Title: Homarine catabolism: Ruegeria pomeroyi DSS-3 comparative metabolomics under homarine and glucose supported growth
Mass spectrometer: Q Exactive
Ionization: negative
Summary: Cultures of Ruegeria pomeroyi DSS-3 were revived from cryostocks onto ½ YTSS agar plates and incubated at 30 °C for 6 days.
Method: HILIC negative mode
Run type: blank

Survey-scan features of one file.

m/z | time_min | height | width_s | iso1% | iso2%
135.055 | 6.32 | 3.9e4 | 27 | - | -
150.030 | 6.32 | 3.9e4 | 23 | - | -
61.017 | 6.34 | 8.8e4 | 20 | - | -
78.918 | 6.34 | 4.3e4 | 26 | - | -
61.010 | 6.36 | 3.9e4 | 17 | - | -
166.957 | 6.36 | 3.5e4 | 10 | - | -
258.921 | 6.37 | 3.7e4 | 14 | - | -
71.013 | 6.39 | 3.6e4 | 12 | - | -
194.939 | 6.40 | 1.3e5 | 110 | - | -
96.959 | 6.40 | 4.8e4 | 23 | - | -
206.162 | 6.40 | 4.6e4 | 27 | - | -
61.017 | 6.44 | 7.5e4 | 7 | - | -
171.102 | 6.44 | 4.0e4 | 65 | - | -
129.055 | 6.45 | 4.1e4 | 19 | - | -
336.899 | 6.45 | 4.1e4 | 9 | - | -
114.933 | 6.45 | 3.7e4 | 11 | - | -
272.883 | 6.47 | 4.4e4 | 57 | - | -
61.026 | 6.47 | 4.2e4 | 17 | - | -
76.987 | 6.48 | 6.9e4 | 12 | - | -
292.892 | 6.48 | 6.0e4 | 39 | - | -
102.055 | 6.50 | 1.1e5 | 104 | - | -
248.080 | 6.50 | 4.8e4 | 55 | - | -
225.089 | 6.50 | 3.4e4 | 16 | - | -
313.931 | 6.52 | 5.2e4 | 55 | - | -
115.006 | 6.52 | 4.8e4 | 53 | - | -
114.934 | 6.52 | 3.6e4 | 34 | - | -
226.860 | 6.53 | 4.3e4 | 75 | - | -
61.003 | 6.55 | 9.0e4 | 11 | - | -
195.905 | 6.55 | 4.8e4 | 43 | - | -
206.046 | 6.55 | 4.6e4 | 33 | - | -
123.067 | 6.55 | 3.9e4 | 8 | - | -
130.040 | 6.57 | 1.5e5 | 16 | - | -
172.062 | 6.57 | 6.7e4 | 14 | - | -
160.051 | 6.57 | 4.2e4 | 8 | - | -
150.030 | 6.57 | 4.0e4 | 7 | - | -
107.037 | 6.57 | 3.6e4 | 7 | - | -
108.055 | 6.58 | 8.8e4 | 13 | - | -
174.078 | 6.58 | 5.6e4 | 11 | - | -
139.050 | 6.58 | 4.8e4 | 13 | - | -
127.050 | 6.58 | 4.3e4 | 7 | - | -
119.024 | 6.58 | 4.3e4 | 8 | - | -
185.082 | 6.58 | 3.8e4 | 35 | - | -
146.024 | 6.58 | 3.8e4 | 29 | - | -
61.036 | 6.60 | 9.4e4 | 20 | - | -
61.015 | 6.60 | 8.4e4 | 8 | - | -
231.084 | 6.60 | 5.2e4 | 18 | - | -
133.051 | 6.62 | 2.8e5 | 7 | - | -
148.051 | 6.62 | 2.6e5 | 7 | - | -
163.062 | 6.62 | 2.4e5 | 6 | - | -
122.035 | 6.62 | 2.2e5 | 6 | - | -
175.062 | 6.62 | 1.4e5 | 7 | - | -
160.062 | 6.62 | 9.3e4 | 9 | - | -
149.046 | 6.62 | 9.0e4 | 16 | - | -
152.046 | 6.62 | 8.2e4 | 10 | - | -
202.073 | 6.62 | 8.1e4 | 9 | - | -
164.046 | 6.62 | 7.7e4 | 9 | - | -
173.046 | 6.62 | 7.5e4 | 17 | - | -
133.040 | 6.62 | 7.4e4 | 13 | - | -
84.019 | 6.62 | 7.2e4 | 16 | - | -
140.045 | 6.62 | 6.7e4 | 16 | - | -
200.094 | 6.62 | 6.4e4 | 20 | - | -
187.062 | 6.62 | 5.8e4 | 14 | - | -
72.992 | 6.62 | 5.2e4 | 11 | - | -
108.038 | 6.62 | 5.1e4 | 11 | - | -
146.035 | 6.62 | 4.7e4 | 55 | - | -
138.030 | 6.62 | 4.6e4 | 19 | - | -
94.029 | 6.62 | 3.9e4 | 4 | - | -
87.019 | 6.62 | 3.8e4 | 48 | - | -
118.004 | 6.62 | 3.7e4 | 10 | - | -
89.013 | 6.66 | 4.0e4 | 10 | - | -
156.996 | 6.66 | 3.7e4 | 68 | - | -
115.002 | 6.66 | 3.7e4 | 11 | - | -
92.024 | 6.68 | 3.4e5 | 5 | - | -
145.051 | 6.68 | 3.0e5 | 5 | - | -
173.082 | 6.68 | 9.5e4 | 18 | - | -
93.008 | 6.68 | 9.5e4 | 8 | - | -
104.025 | 6.68 | 4.8e4 | 9 | - | -
474.286 | 6.69 | 3.4e4 | 19 | - | -
61.016 | 6.74 | 6.3e4 | 16 | - | -
169.097 | 6.76 | 9.5e4 | 71 | - | -
105.935 | 6.76 | 3.6e4 | 20 | - | -
122.966 | 6.79 | 6.1e4 | 17 | - | -
256.086 | 6.79 | 3.7e4 | 8 | - | -
78.918 | 6.79 | 3.7e4 | 12 | - | -
187.062 | 6.84 | 7.5e4 | 11 | - | -
162.959 | 6.84 | 5.5e4 | 41 | - | -
108.038 | 6.84 | 4.1e4 | 8 | - | -
225.089 | 6.84 | 4.0e4 | 12 | - | -
150.030 | 6.84 | 3.8e4 | 16 | - | -
216.089 | 6.84 | 3.7e4 | 16 | - | -
183.067 | 6.84 | 3.6e4 | 23 | - | -
335.107 | 6.89 | 6.8e4 | 19 | - | -
208.934 | 6.89 | 3.7e4 | 35 | - | -
206.046 | 6.91 | 5.7e4 | 65 | - | -
214.081 | 6.92 | 1.2e5 | 8 | - | -
61.017 | 6.94 | 5.2e4 | 9 | - | -
234.932 | 6.94 | 4.3e4 | 72 | - | -
160.051 | 6.94 | 4.1e4 | 8 | - | -
90.008 | 6.94 | 3.8e4 | 9 | - | -
200.078 | 6.95 | 6.8e4 | 17 | - | -
